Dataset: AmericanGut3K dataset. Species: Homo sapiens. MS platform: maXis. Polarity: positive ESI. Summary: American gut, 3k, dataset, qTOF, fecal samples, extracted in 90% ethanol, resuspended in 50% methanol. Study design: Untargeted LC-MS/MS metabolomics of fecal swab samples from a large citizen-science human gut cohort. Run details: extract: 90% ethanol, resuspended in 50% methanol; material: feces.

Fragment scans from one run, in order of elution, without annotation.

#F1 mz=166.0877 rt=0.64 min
mz,intensity
120.080,100
166.089,54
84.961,24
143.999,14
125.983,11
142.969,8
103.052,5
121.080,5
149.082,5

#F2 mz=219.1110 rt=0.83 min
mz,intensity
217.102,100
219.114,48
214.944,28
156.101,23
181.034,20
177.008,19
174.033,17
173.985,13
148.976,12

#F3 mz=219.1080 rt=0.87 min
mz,intensity
217.104,100
136.929,26
176.929,24
202.964,18
186.090,17
178.945,15
117.960,14
81.072,14
133.942,13
190.988,13
194.942,13
147.986,12
202.101,12
172.053,10
89.948,8

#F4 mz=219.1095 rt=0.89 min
mz,intensity
217.103,100
219.108,48
194.946,35
149.012,30
205.092,21
168.068,18
152.955,18
131.000,17
195.017,16
165.134,16
203.053,16
100.038,15
111.042,14
154.939,14
214.184,12

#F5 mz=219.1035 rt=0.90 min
mz,intensity
217.104,100
219.105,22
217.034,21
176.940,16
95.090,15
194.946,15
136.921,14
178.928,9

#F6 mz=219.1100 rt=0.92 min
mz,intensity
217.103,100
219.112,97
162.010,34
183.134,32
182.090,31
202.105,17

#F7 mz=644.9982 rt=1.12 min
mz,intensity
466.817,100
247.138,76
634.650,71
457.768,67
427.187,64
530.965,64
596.785,60
562.029,57
298.880,55
358.890,55
535.596,55
627.282,55
508.902,52
332.985,50
251.002,48
561.388,48
621.988,48
505.752,45
332.947,40
384.833,40

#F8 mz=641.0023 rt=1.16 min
mz,intensity
641.000,100
413.815,87
556.895,71
408.923,58
434.864,56
598.643,49
272.840,47

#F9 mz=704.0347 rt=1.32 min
mz,intensity
644.015,100
627.058,11
586.003,11
389.009,10
622.000,10
267.988,9
633.906,9
655.223,9
83.019,9
606.712,7
658.905,7
252.999,6
636.068,6
371.953,6
414.849,6
656.924,6

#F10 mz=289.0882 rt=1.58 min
mz,intensity
289.086,100
244.907,11
186.951,10
241.932,10
220.937,8
176.972,8
198.900,7
266.033,5
248.900,5
255.317,5

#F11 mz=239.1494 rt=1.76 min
mz,intensity
89.061,100
239.151,81
133.087,67
195.122,30
151.095,19
177.112,17
221.130,9
127.979,8
134.082,8
187.106,7
208.942,7
107.068,6

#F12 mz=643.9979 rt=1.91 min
mz,intensity
602.016,100
609.060,88
185.132,67
500.791,67
483.069,65
398.840,63
411.175,63
416.123,62
602.969,60
213.027,56
202.075,54
639.986,54
386.979,50
520.006,50
434.810,48
442.795,48
82.027,46
278.857,46
583.017,46
600.810,44
623.164,44
197.115,42

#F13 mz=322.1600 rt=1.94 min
mz,intensity
303.137,100
322.158,57
304.150,30
121.098,26
243.123,26
172.141,23
298.902,23
181.098,22
193.103,21
107.084,21
225.122,16
237.898,16
100.992,14
181.001,12
162.910,12
317.078,12

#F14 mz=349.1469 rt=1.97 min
mz,intensity
349.149,100
195.006,12
215.160,11
221.049,11
290.989,9
347.137,9
345.213,8
151.150,6
283.183,6
273.021,6
299.085,6
305.054,6
288.017,6
289.938,5

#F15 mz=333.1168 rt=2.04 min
mz,intensity
333.116,100
257.245,9
141.091,8
250.942,8
331.236,7
290.874,7
322.100,7
125.131,6
209.019,6
227.200,6
331.021,6
217.039,5
207.005,5
289.095,4

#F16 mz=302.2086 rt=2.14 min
mz,intensity
283.175,100
89.060,37
133.086,33
284.179,25
177.112,12
239.149,4
285.181,4
195.124,3
134.089,2

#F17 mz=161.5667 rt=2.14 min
mz,intensity
148.057,100
126.042,38
139.053,34
100.995,34
131.051,24
143.007,23
86.033,19
93.011,19
129.027,17
159.997,17
104.025,17
157.040,16
122.041,14
124.990,14
138.989,13
131.999,10

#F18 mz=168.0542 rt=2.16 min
mz,intensity
168.056,100
148.060,23
139.052,17
84.960,16
162.001,7
113.034,7
146.043,6
143.986,5
163.024,5
148.018,5
164.035,5
91.024,4
144.959,4
126.076,3

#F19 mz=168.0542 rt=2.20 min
mz,intensity
168.052,100
139.053,42
84.960,41
102.971,17
104.036,15
89.053,10
148.052,10
138.993,9
125.984,8
126.045,8
143.997,6
84.907,5

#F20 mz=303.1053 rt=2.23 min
mz,intensity
303.105,100
284.180,10
124.083,8
84.958,8
195.024,7
286.190,7
257.020,7
300.888,7
301.105,6
234.939,5
299.046,5
113.062,4
217.091,4
243.112,4
98.987,4
217.112,4
227.134,4
297.072,3

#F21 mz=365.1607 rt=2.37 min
mz,intensity
363.163,100
305.156,12
365.163,7
306.159,3

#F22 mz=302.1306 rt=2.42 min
mz,intensity
302.129,100
237.009,17
169.025,14
218.024,14
226.162,14
275.998,13
90.062,11
177.001,10
277.922,10
133.086,9
218.097,8
234.972,8
257.151,8
133.003,7
134.977,6
299.366,6
214.930,5

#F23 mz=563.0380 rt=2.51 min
mz,intensity
293.011,100
481.260,23
311.021,14
294.016,10
295.004,8
482.268,7
522.045,6
439.053,5
425.212,4
416.222,4
437.028,4
496.110,4
90.061,3
195.021,3
366.977,3
241.018,3
386.926,3
170.087,3
291.063,3
383.084,3
313.023,3
529.169,3

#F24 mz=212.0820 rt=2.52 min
mz,intensity
212.082,100
139.053,27
161.064,26
195.118,17
183.078,16
155.044,12
126.043,11
207.050,11
196.135,11
131.083,10
119.002,10
182.078,10
146.039,9
148.057,9
133.017,8
178.063,8
174.989,7
139.916,7
141.825,5

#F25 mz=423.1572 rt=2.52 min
mz,intensity
423.156,100
421.172,74
363.163,29
221.073,15
364.163,12
421.135,12
313.116,9
261.130,9
108.998,7
121.108,7
276.113,6
319.141,6
296.112,6
379.162,6
207.139,5
332.222,5
254.095,5
337.127,5
387.853,5
396.055,5
145.021,5
335.135,5

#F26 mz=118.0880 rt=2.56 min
mz,intensity
118.087,100
115.055,9
113.965,6

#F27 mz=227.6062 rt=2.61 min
mz,intensity
205.091,100
207.054,95
161.067,60
183.078,56
145.018,46
189.042,38
163.027,34
174.070,18
89.060,17
139.054,17
181.036,17
206.095,16
148.062,15
126.046,12
205.047,11
177.044,10
135.040,9
182.072,9
185.087,7
151.035,6
127.047,6
182.048,6

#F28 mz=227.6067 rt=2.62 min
mz,intensity
205.091,100
207.057,52
183.077,47
161.066,45
163.028,23
181.038,21
89.062,13
204.156,13
101.046,11
174.078,11
100.029,9
191.076,9
140.054,9
122.105,8
204.095,8
100.987,8
142.989,8
175.078,8
145.013,7
203.078,7
206.096,7
226.071,7

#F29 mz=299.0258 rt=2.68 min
mz,intensity
299.023,100
184.009,31
116.029,14
149.050,12
120.044,10
93.007,9
155.027,8
183.987,8
173.790,8
233.116,8
257.003,8
217.153,7
297.152,7
121.049,6
179.069,6
292.993,6
283.171,5
136.036,5
161.095,4
97.936,4
230.028,4

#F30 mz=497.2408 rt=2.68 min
mz,intensity
495.241,100
497.236,44
451.212,2
